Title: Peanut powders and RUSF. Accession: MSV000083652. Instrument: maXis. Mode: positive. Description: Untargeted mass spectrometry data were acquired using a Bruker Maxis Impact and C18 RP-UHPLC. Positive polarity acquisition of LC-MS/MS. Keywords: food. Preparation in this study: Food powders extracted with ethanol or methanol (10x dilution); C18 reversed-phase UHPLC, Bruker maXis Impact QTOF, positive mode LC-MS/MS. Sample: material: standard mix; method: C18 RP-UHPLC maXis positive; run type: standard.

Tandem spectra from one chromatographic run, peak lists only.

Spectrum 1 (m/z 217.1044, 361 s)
84.9960 [10]
153.0533 [4]
156.0796 [7]
158.9307 [5]
184.1118 [100]
185.1172 [9]
196.1103 [6]
212.1079 [75]
213.1111 [16]

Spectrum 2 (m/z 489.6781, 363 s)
240.0711 [4]
258.0799 [3]
268.0972 [52]
269.1011 [10]
276.0916 [3]
280.0649 [5]
298.0761 [7]
305.0807 [13]
314.0862 [29]
315.0871 [3]
316.0853 [5]
319.0974 [36]
320.0990 [4]
324.0555 [2]
328.1021 [56]
329.1042 [6]
333.1121 [90]
334.1150 [10]
342.0694 [3]
342.1178 [100]
343.1199 [10]
344.1156 [3]
370.0971 [8]
388.1079 [6]
489.6758 [7]

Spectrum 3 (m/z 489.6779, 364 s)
240.0708 [3]
258.0771 [3]
268.0974 [64]
269.0993 [8]
276.0912 [2]
277.0924 [2]
280.0671 [4]
292.0959 [3]
298.0756 [3]
299.0791 [2]
305.0790 [10]
314.0870 [31]
316.0863 [6]
319.0972 [33]
321.0982 [2]
328.1014 [44]
333.1123 [84]
334.1146 [12]
335.1084 [7]
336.1189 [5]
342.0705 [4]
342.1168 [100]
343.1184 [11]
344.1164 [3]
370.0978 [7]
388.1091 [8]
389.1060 [2]
489.6780 [4]

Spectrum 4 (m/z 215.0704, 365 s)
84.9603 [16]
84.9955 [12]
184.1129 [62]
185.1151 [14]
212.1067 [100]
213.1112 [15]

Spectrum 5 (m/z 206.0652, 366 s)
84.9977 [21]
156.0784 [14]
184.1106 [100]

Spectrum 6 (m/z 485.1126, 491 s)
158.9646 [5]
187.0876 [7]
219.1124 [17]
245.1283 [8]
448.0749 [5]
485.1112 [100]

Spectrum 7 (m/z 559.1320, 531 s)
128.9528 [3]
158.9667 [3]
216.9271 [2]
283.0513 [2]
311.2936 [3]
357.0646 [3]
372.0963 [2]
559.1310 [100]

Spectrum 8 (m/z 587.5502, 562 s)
200.9507 [11]
558.0201 [5]
585.4233 [9]
587.5499 [100]

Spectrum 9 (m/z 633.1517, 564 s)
216.9240 [4]
357.0688 [4]
631.4909 [4]
633.1498 [100]

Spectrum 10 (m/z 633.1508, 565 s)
128.9558 [1]
158.9652 [2]
184.8923 [1]
216.9233 [1]
223.0701 [1]
226.0681 [1]
226.9570 [1]
268.9960 [1]
299.0660 [1]
329.2438 [2]
355.0677 [2]
356.0734 [1]
357.0679 [6]
358.0729 [2]
631.4836 [1]
633.1494 [100]

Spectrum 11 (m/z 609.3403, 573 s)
64.9793 [6]
128.9546 [8]
200.9536 [17]
216.9232 [6]
283.2624 [22]
606.4285 [9]
607.3288 [12]
609.3403 [100]

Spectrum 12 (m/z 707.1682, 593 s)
184.8869 [3]
200.9532 [5]
357.0704 [3]
563.4987 [6]
705.4414 [4]
707.1702 [100]

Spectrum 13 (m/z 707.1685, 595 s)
226.9522 [1]
301.0625 [2]
343.0106 [2]
355.0683 [1]
358.0758 [1]
563.5090 [3]
707.1680 [100]

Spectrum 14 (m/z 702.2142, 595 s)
200.9520 [38]
216.9252 [37]
223.0625 [58]
225.0419 [40]
226.9508 [91]
281.0525 [30]
299.0637 [42]
341.0237 [37]
355.0693 [100]
356.0829 [35]
429.0867 [51]
563.4998 [35]

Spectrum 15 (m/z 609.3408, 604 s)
80.9483 [6]
123.0413 [5]
184.8886 [6]
200.9497 [10]
216.9228 [4]
283.2652 [21]
284.2650 [6]
324.2834 [4]
336.9308 [6]
607.3193 [13]
609.3401 [100]

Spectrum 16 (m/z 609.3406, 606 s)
82.9437 [5]
128.9547 [8]
184.8888 [5]
200.9509 [25]
216.9235 [7]
226.9534 [10]
242.8471 [8]
283.2634 [30]
284.8177 [5]
311.2975 [6]
327.1576 [5]
607.3267 [21]
607.4087 [6]
609.3389 [100]

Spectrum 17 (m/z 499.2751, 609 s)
80.9493 [6]
128.9525 [7]
137.0591 [9]
156.9866 [5]
158.9616 [8]
184.8908 [16]
209.0741 [6]
226.9525 [8]
252.8768 [6]
496.5140 [7]
497.2804 [7]
497.3733 [16]
499.2738 [100]

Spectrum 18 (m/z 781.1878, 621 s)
158.9652 [3]
209.0804 [4]
216.9233 [5]
226.9536 [5]
299.0662 [3]
357.0693 [4]
429.0811 [3]
781.1870 [100]

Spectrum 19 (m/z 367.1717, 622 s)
137.0547 [31]
184.8897 [100]
209.0809 [28]
277.1432 [29]
365.1343 [38]

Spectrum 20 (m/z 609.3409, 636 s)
107.9690 [4]
158.9652 [7]
200.9518 [16]
216.9214 [4]
252.8783 [4]
255.2269 [4]
283.2639 [10]
607.3211 [13]
609.3385 [100]

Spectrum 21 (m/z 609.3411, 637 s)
80.9507 [4]
184.8898 [4]
200.9525 [22]
283.2646 [21]
606.4427 [5]
607.3237 [15]
607.4008 [4]
609.3400 [100]

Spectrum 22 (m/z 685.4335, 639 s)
90.9771 [8]
123.0429 [6]
158.9646 [13]
184.8905 [6]
200.9533 [8]
216.9256 [21]
226.9534 [21]
243.0582 [5]
683.4218 [9]
683.5731 [7]
683.6220 [7]
685.4341 [100]

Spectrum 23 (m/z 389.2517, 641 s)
184.8883 [8]
333.1652 [4]
387.2367 [14]
389.2505 [100]

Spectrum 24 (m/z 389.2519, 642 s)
184.8876 [10]
331.1544 [6]
333.1697 [5]
387.2346 [18]
389.2501 [100]

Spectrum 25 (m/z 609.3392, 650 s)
90.9772 [9]
123.0418 [7]
135.0052 [4]
147.0018 [4]
179.0690 [4]
200.9515 [17]
216.9230 [4]
218.9179 [4]
283.2627 [16]
319.1116 [4]
606.4127 [8]
606.6987 [5]
607.3218 [21]
607.4113 [7]
609.3427 [100]

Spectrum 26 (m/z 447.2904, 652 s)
80.9485 [5]
82.9455 [4]
90.9765 [8]
107.9659 [7]
132.9835 [3]
158.9664 [11]
184.8871 [5]
445.2807 [21]
447.2929 [100]

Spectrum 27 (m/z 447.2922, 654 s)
90.9765 [6]
123.0825 [4]
217.0806 [3]
389.2290 [4]
445.2243 [5]
445.2786 [16]
447.2932 [100]

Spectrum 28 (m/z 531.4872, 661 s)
90.9765 [3]
132.9867 [4]
158.9646 [11]
184.8838 [2]
193.0836 [3]
200.9495 [2]
226.9517 [5]
284.2675 [2]
529.2467 [2]
529.3640 [3]
529.3986 [3]
529.4555 [4]
531.4858 [100]

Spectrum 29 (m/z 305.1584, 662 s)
212.2368 [9]
249.1047 [6]
303.1441 [12]
305.1571 [100]

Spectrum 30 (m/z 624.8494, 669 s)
158.9650 [4]
200.9539 [2]
216.9221 [3]
226.9517 [5]
393.9702 [4]
413.9796 [2]
455.9872 [2]
475.9915 [4]
477.9878 [6]
540.0066 [13]
558.0150 [4]
622.0284 [100]
623.0317 [16]

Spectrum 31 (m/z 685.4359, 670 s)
132.9866 [5]
158.9656 [8]
216.9238 [17]
217.0478 [4]
218.9216 [6]
226.9523 [20]
383.1569 [3]
683.3600 [5]
683.4254 [4]
685.4378 [100]

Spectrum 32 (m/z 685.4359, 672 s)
158.9633 [10]
195.0979 [5]
205.0424 [6]
216.9236 [21]
218.9187 [5]
226.9521 [24]
343.2234 [4]
344.8703 [4]
352.9002 [6]
675.3743 [5]
683.6157 [6]
685.4344 [100]

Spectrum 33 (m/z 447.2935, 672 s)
90.9760 [9]
107.9684 [6]
158.9644 [15]
175.9552 [5]
381.1924 [5]
445.2772 [13]
445.3668 [5]
447.2929 [100]

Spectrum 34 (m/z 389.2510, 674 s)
184.8894 [7]
184.9792 [8]
387.2368 [18]
389.2508 [100]

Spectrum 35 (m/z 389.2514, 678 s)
184.8890 [4]
184.9756 [2]
261.1449 [3]
387.2365 [15]
389.2507 [100]

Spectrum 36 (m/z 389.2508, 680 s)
123.0428 [4]
184.8935 [6]
331.1911 [3]
387.2337 [11]
389.2504 [100]

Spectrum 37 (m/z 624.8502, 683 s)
158.9644 [5]
200.9524 [3]
216.9216 [8]
226.9531 [11]
393.9673 [2]
413.9806 [2]
455.9874 [2]
475.9982 [3]
477.9880 [5]
540.0013 [10]
541.0057 [2]
558.0226 [5]
622.0286 [100]
623.0313 [17]

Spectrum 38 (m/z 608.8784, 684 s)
90.9761 [15]
132.9910 [19]
158.9643 [17]
195.0981 [17]
200.9534 [100]
209.0754 [13]
216.9208 [25]
218.9188 [18]
221.0831 [21]
226.9531 [30]
279.1282 [12]
281.0528 [12]
283.2607 [45]
284.2649 [14]
336.9265 [26]
355.0721 [42]
406.1701 [10]
606.4297 [17]
607.3201 [26]

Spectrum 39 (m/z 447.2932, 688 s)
90.9756 [14]
107.9668 [14]
158.9638 [10]
175.0324 [4]
179.0688 [4]
226.9496 [6]
444.3357 [5]
445.2804 [31]
447.2921 [100]

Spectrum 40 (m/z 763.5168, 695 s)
98.0719 [3]
100.1134 [8]
101.0710 [100]
102.0750 [3]
158.9650 [4]
200.9512 [3]
216.9219 [20]
218.9231 [8]
226.9509 [37]
243.9388 [3]
294.9390 [3]
336.9260 [3]
352.8959 [5]
354.8901 [3]
362.9203 [3]
422.8784 [3]
761.5085 [3]
763.5201 [4]
